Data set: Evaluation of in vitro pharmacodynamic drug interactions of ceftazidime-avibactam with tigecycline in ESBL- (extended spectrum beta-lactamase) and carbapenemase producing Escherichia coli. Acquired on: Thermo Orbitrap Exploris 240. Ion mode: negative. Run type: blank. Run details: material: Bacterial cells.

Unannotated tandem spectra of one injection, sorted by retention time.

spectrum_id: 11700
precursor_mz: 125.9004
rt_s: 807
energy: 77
mz_array: [125.9001, 120.6114, 92.3223, 106.6198, 54.4551]
intensity_array: [999, 14, 12, 12, 11]

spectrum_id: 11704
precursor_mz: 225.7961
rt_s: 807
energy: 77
mz_array: [125.9000, 127.8975, 123.9022, 225.7962]
intensity_array: [999, 274, 244, 201]

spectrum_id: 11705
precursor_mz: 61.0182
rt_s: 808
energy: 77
mz_array: [61.0181, 49.0545]
intensity_array: [999, 6]

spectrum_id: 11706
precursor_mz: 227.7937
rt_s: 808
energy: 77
mz_array: [127.8974, 125.9001, 227.7937, 143.1677]
intensity_array: [999, 969, 261, 59]

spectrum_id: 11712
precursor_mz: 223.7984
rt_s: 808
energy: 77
mz_array: [125.9000, 123.9022, 223.7984]
intensity_array: [999, 992, 381]

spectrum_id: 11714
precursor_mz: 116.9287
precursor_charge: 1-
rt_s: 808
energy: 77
mz_array: [116.9287, 99.9260, 73.0296]
intensity_array: [999, 372, 30]

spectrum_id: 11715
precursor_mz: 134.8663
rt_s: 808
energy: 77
mz_array: [134.8656, 99.9259]
intensity_array: [999, 77]

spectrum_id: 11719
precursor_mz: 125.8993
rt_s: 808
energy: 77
mz_array: [125.9000, 50.5494, 84.8266, 102.9252, 74.2312]
intensity_array: [999, 15, 15, 14, 14]

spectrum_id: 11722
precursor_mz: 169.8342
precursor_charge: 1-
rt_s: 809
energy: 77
mz_array: [134.8656, 132.8680, 169.8343]
intensity_array: [999, 327, 204]

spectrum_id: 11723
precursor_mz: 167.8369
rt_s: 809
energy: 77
mz_array: [132.8681, 167.8371]
intensity_array: [999, 93]

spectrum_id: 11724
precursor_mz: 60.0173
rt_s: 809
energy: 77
mz_array: [60.0173]
intensity_array: [999]

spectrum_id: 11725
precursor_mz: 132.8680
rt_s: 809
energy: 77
mz_array: [132.8681, 115.0039, 71.0140, 51.9024]
intensity_array: [999, 35, 18, 6]

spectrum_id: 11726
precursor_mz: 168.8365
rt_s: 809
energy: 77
mz_array: [168.8365, 123.6555, 74.1324, 66.8203, 116.7416, 69.6857, 70.8666, 134.8662]
intensity_array: [999, 42, 42, 41, 41, 41, 40, 40]

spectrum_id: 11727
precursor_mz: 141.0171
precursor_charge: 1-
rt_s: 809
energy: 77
mz_array: [59.0139]
intensity_array: [999]

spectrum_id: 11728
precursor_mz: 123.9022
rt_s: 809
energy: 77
mz_array: [123.9023, 40.0507, 93.8380, 48.5061]
intensity_array: [999, 11, 10, 10]

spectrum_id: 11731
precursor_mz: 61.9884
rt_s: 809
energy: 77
mz_array: [61.9885, 45.9935]
intensity_array: [999, 64]

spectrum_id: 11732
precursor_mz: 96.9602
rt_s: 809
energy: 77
mz_array: [96.9603, 79.9575, 78.9591]
intensity_array: [999, 230, 16]

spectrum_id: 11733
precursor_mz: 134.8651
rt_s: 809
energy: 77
mz_array: [134.8656, 99.9260, 97.9319]
intensity_array: [999, 81, 7]

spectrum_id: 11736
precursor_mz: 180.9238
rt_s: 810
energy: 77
mz_array: [83.0252, 180.9241, 41.0146, 112.9224, 136.9680, 92.9773, 59.0139, 137.9537, 53.9688, 73.9083, 93.1077]
intensity_array: [999, 204, 118, 106, 74, 56, 48, 48, 47, 45, 40]

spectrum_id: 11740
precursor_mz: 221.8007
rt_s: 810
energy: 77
mz_array: [123.9023, 221.8009]
intensity_array: [999, 170]

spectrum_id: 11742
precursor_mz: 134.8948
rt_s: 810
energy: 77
mz_array: [134.8947, 99.9258]
intensity_array: [999, 86]

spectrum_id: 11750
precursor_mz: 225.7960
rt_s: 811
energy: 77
mz_array: [125.8999, 123.9023, 127.8974, 225.7956]
intensity_array: [999, 235, 234, 186]

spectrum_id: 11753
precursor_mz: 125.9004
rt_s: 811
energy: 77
mz_array: [125.9000, 56.5574, 47.4726, 40.9383, 70.1670]
intensity_array: [999, 15, 15, 14, 13]

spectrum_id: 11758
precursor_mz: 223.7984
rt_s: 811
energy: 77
mz_array: [123.9023, 125.9000, 223.7985]
intensity_array: [999, 969, 304]

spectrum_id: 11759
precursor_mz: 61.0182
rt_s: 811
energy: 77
mz_array: [61.0181, 46.9968]
intensity_array: [999, 6]

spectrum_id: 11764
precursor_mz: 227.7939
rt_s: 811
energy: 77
mz_array: [125.8999, 127.8976, 227.7932, 130.1733, 121.1409, 62.9653, 63.0494]
intensity_array: [999, 911, 173, 57, 54, 53, 52]

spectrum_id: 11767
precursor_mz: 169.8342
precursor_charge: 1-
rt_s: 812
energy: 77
mz_array: [134.8656, 132.8681, 169.8344]
intensity_array: [999, 330, 206]

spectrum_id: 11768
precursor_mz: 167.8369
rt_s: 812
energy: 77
mz_array: [132.8681, 167.8371]
intensity_array: [999, 104]

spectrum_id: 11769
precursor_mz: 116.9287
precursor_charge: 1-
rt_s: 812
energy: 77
mz_array: [116.9287, 99.9259, 73.0296]
intensity_array: [999, 344, 30]

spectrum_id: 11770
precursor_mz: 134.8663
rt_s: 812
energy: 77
mz_array: [134.8656, 99.9260, 89.9172]
intensity_array: [999, 81, 5]

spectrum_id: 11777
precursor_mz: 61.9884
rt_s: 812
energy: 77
mz_array: [61.9885, 45.9935]
intensity_array: [999, 74]

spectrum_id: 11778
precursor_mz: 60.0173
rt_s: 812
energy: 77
mz_array: [60.0173]
intensity_array: [999]

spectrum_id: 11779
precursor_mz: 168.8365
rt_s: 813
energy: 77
mz_array: [168.8365, 134.8662, 88.8539, 41.5211]
intensity_array: [999, 29, 24, 22]

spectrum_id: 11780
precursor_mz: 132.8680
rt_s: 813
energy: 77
mz_array: [132.8681, 115.0037, 71.0141, 49.9503]
intensity_array: [999, 31, 14, 5]

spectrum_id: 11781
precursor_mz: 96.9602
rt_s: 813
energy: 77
mz_array: [96.9603, 79.9575, 78.9590, 78.9658, 94.0643]
intensity_array: [999, 245, 25, 12, 10]

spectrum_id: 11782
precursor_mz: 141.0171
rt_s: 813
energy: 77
mz_array: [59.0139]
intensity_array: [999]

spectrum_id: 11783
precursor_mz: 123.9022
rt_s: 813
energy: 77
mz_array: [123.9023, 41.0145, 49.0527, 94.0303]
intensity_array: [999, 15, 11, 11]

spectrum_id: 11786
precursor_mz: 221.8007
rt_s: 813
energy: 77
mz_array: [123.9023, 221.8008]
intensity_array: [999, 175]

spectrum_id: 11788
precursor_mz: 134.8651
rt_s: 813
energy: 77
mz_array: [134.8656, 99.9259]
intensity_array: [999, 52]

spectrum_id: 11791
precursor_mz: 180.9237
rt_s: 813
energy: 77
mz_array: [83.0253, 180.9237, 41.0147, 112.9236, 92.9775]
intensity_array: [999, 179, 148, 90, 74]

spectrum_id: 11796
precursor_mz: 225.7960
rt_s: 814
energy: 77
mz_array: [125.9000, 127.8976, 123.9023, 225.7961]
intensity_array: [999, 247, 243, 176]

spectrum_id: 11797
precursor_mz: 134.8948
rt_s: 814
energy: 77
mz_array: [134.8947, 99.9259, 124.1502, 80.9126]
intensity_array: [999, 142, 12, 11]

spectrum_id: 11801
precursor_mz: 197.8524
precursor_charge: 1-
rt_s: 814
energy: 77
mz_array: [61.9885, 77.2411, 49.1198, 52.3085, 49.1379]
intensity_array: [999, 65, 58, 56, 51]

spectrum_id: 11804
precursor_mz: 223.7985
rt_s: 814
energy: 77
mz_array: [123.9023, 125.9000, 223.7984]
intensity_array: [999, 949, 350]

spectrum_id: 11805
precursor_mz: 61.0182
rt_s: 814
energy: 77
mz_array: [61.0182, 47.9808]
intensity_array: [999, 6]

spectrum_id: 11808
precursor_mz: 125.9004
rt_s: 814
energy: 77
mz_array: [125.9000, 56.4936, 41.8485, 96.2011, 64.7649, 69.5698, 75.0181]
intensity_array: [999, 16, 15, 14, 13, 13, 13]

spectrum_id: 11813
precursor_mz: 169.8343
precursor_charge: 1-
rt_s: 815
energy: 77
mz_array: [134.8656, 132.8681, 169.8344]
intensity_array: [999, 321, 221]

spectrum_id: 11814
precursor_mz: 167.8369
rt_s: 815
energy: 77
mz_array: [132.8681, 167.8368]
intensity_array: [999, 135]

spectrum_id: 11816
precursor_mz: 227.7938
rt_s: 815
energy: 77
mz_array: [127.8975, 125.9001, 227.7942, 103.2686]
intensity_array: [999, 854, 210, 56]

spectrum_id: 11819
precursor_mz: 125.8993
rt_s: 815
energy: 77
mz_array: [125.9000, 81.1132, 121.1505, 80.4776, 57.6406]
intensity_array: [999, 14, 14, 13, 12]

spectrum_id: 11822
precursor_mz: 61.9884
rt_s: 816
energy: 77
mz_array: [61.9885, 45.9935]
intensity_array: [999, 68]
